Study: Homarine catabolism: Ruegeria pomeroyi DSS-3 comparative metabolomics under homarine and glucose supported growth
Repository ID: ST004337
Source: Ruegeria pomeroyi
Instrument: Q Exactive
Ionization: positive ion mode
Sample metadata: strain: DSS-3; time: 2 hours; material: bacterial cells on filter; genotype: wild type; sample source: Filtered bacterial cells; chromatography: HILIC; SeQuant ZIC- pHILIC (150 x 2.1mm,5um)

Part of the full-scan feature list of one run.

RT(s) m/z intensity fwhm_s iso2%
140 199.1694 2.3e4 30 -
140 215.1023 2.1e4 13 -
140 180.0445 1.6e4 17 -
141 128.9537 6.8e4 38 -
141 183.1016 2.7e4 29 -
141 257.0632 1.9e4 17 -
141 159.0765 1.7e4 29 -
142 230.2479 8.2e4 116 -
142 278.9032 2.9e4 27 -
142 224.1644 2.0e4 29 -
142 432.2382 1.6e4 11 -
143 225.2074 1.2e5 44 -
143 209.1020 9.2e4 9 -
143 315.3006 6.1e4 44 -
143 228.0689 5.0e4 168 -
143 144.9275 2.9e4 29 -
143 149.1173 2.0e4 38 -
143 245.0954 1.8e4 7 -
143 105.0682 1.7e4 31 -
144 139.0179 5.1e4 29 -
144 226.1285 4.3e4 7 -
144 217.1184 3.4e4 15 -
144 154.0444 1.8e4 38 -
144 251.0540 1.6e4 6 -
145 100.1126 1.7e5 232 -
145 78.9563 1.8e4 37 -
145 229.1912 1.7e4 12 -
145 319.0548 1.6e4 22 -
147 101.0602 1.9e4 89 -
147 317.1919 1.7e4 18 -
147 212.1646 1.7e4 27 -
147 157.1224 1.7e4 7 -
148 139.0503 6.5e4 18 -
148 193.0949 3.7e4 30 -
148 321.1656 2.5e4 14 -
148 424.3633 1.9e4 30 -
148 176.1201 1.8e4 16 -
148 106.0753 1.8e4 65 -
149 85.0403 2.0e4 31 -
150 62.9825 3.5e4 66 -
150 72.0451 2.0e4 28 -
151 218.9366 1.6e4 44 -
151 161.0924 1.6e4 47 -
152 96.0449 1.2e5 16 -
152 170.9699 3.1e4 16 -
152 120.0658 2.3e4 41 -
152 445.1651 2.2e4 38 -
152 663.4540 1.6e4 8 -
152 524.2706 1.6e4 8 -
154 213.0935 2.1e4 11 -
154 164.1071 1.7e4 21 -
156 538.1636 1.7e4 21 -
157 137.0822 3.5e4 5 -
158 124.0588 4.2e4 7 -
158 203.1782 2.1e4 7 -
158 350.3265 1.6e4 32 -
159 124.1122 1.6e4 17 -
160 367.0940 2.0e4 14 -
160 296.0456 1.7e4 8 -
161 102.0554 2.0e4 30 -
161 140.0107 1.6e4 8 -
162 186.1125 1.8e4 58 -
163 73.0655 2.2e4 39 -
163 423.1831 1.8e4 26 -
163 226.8315 1.6e4 29 -
164 115.0695 2.5e4 17 -
164 151.0915 2.0e4 19 -
164 214.1803 1.6e4 14 -
165 65.0268 2.5e4 14 -
165 170.1541 1.7e4 11 -
165 240.1708 1.7e4 11 -
166 380.3371 2.2e4 36 -
166 61.0485 1.9e4 40 -
169 97.0765 1.7e5 4 -
169 122.0715 1.4e5 4 -
169 140.0818 1.4e5 4 -
169 124.0871 1.2e5 4 -
169 154.0975 7.1e4 4 -
169 136.0870 6.3e4 4 -
169 167.0928 6.1e4 27 -
169 152.0819 5.6e4 7 -
169 170.0924 4.8e4 5 -
169 149.0822 4.6e4 7 -
169 153.0771 4.4e4 4 -
169 193.1081 3.8e4 3 -
169 195.0879 3.8e4 5 -
169 175.0967 3.7e4 36 -
169 150.1026 3.6e4 5 -
169 156.0769 3.6e4 18 -
169 108.0562 3.6e4 5 -
169 139.0866 2.6e4 8 -
169 233.1127 2.5e4 8 -
169 142.0612 2.3e4 9 -
169 148.0869 2.3e4 13 -
169 176.0923 2.3e4 6 -
169 164.0820 2.0e4 12 -
169 202.1077 1.8e4 9 -
170 334.3105 1.7e4 54 -
171 222.1487 1.7e4 28 -
175 133.0636 2.3e4 54 -
175 97.0401 1.2e5 22 -
175 139.0503 5.1e4 11 -
175 295.2102 1.6e4 24 -
175 340.3483 1.5e4 25 -
176 242.1581 1.8e4 97 -
176 340.2677 1.8e4 28 -
177 250.9880 5.9e4 177 -
177 405.1995 1.8e4 122 -
177 115.0757 1.6e4 12 -
178 186.2217 3.9e4 67 -
178 89.0351 3.5e4 127 -
178 367.3321 1.7e4 18 -
179 192.1384 1.9e4 9 -
179 552.8708 1.8e4 37 -
180 478.8651 1.6e4 38 -
181 168.0962 3.1e4 27 -
181 226.0935 2.8e4 26 -
181 229.1914 1.7e4 42 -
182 188.0320 2.2e4 52 -
182 193.1589 2.1e4 13 -
182 126.0552 1.6e4 20 -
183 162.0088 1.6e4 84 -
184 137.0823 1.8e4 7 -
185 164.1071 1.7e4 84 -
186 139.0503 6.3e4 9 -
186 469.9383 2.4e4 21 -
186 332.1622 1.9e4 75 -
186 121.0889 1.7e4 62 -
187 131.0755 1.1e5 14 -
187 216.0663 7.0e4 19 -
187 397.2698 2.6e4 38 -
187 284.1242 1.8e4 26 -
187 335.1577 1.7e4 106 -
188 235.0806 6.5e4 24 -
188 236.0730 4.6e4 28 -
188 262.1245 2.6e4 73 -
188 135.0555 2.1e4 24 -
188 153.0660 2.0e4 24 -
188 158.1176 1.7e4 36 -
188 349.0046 1.6e4 19 -
189 153.0574 2.9e4 11 -
189 136.0870 1.8e4 27 -
190 144.0656 5.8e4 80 -
190 225.1964 1.6e4 18 -
190 155.0340 1.5e4 18 -
191 175.0393 8.4e4 19 -
191 80.9485 2.0e4 65 -
191 87.0640 1.8e4 28 -
192 342.2025 3.5e4 39 -
192 185.1730 1.8e4 17 -
192 275.1037 1.6e4 24 -
192 317.1917 1.6e4 35 -
194 139.0503 6.8e4 9 -
194 183.1017 1.5e4 35 -
195 257.0632 2.5e4 29 -
198 148.0953 1.8e4 52 -
199 139.0503 8.0e4 6 -
200 121.0399 8.8e4 30 -
200 120.0559 1.9e4 28 -
203 124.1123 1.6e4 36 -
206 170.0780 6.8e4 16 -
207 150.0775 2.8e4 22 -
208 154.0772 9.5e4 17 -
208 233.1123 1.7e4 41 -
208 204.1232 1.6e4 17 -
209 150.0550 2.7e4 20 -
209 272.1242 2.1e4 30 -
209 189.0734 1.6e4 32 -
210 152.0676 4.9e4 20 -
210 125.0792 3.1e4 14 -
210 168.0656 5.3e4 20 -
210 97.0845 2.8e4 20 -
210 189.0950 1.6e4 10 -
211 152.0568 1.9e4 29 -
211 67.0298 1.8e4 181 -
212 610.1837 2.1e4 93 -
213 154.0499 2.9e4 32 -
213 173.0885 1.8e4 14 -
213 172.0967 1.6e4 7 -
214 170.1003 4.2e4 31 -
215 172.0909 1.2e5 19 -
216 133.0636 2.5e4 55 -
217 154.0802 7.9e4 20 -
217 302.1475 2.3e4 46 -
217 172.0968 2.0e4 5 -
217 272.2584 1.9e4 151 -
217 284.2949 1.7e4 76 -
217 118.0616 1.6e4 35 -
218 153.0662 6.9e4 22 -
219 231.9855 2.7e4 21 -
220 160.0605 1.7e5 32 -
220 302.3054 1.7e4 6 -
221 257.1498 1.6e4 40 -
221 125.0963 1.6e4 35 -
221 226.1286 1.6e4 26 -
222 88.0763 1.4e5 5 -
222 211.1077 1.7e4 5 -
223 134.0602 5.5e4 14 -
223 173.1002 4.0e4 15 -
223 367.3321 1.5e4 63 -
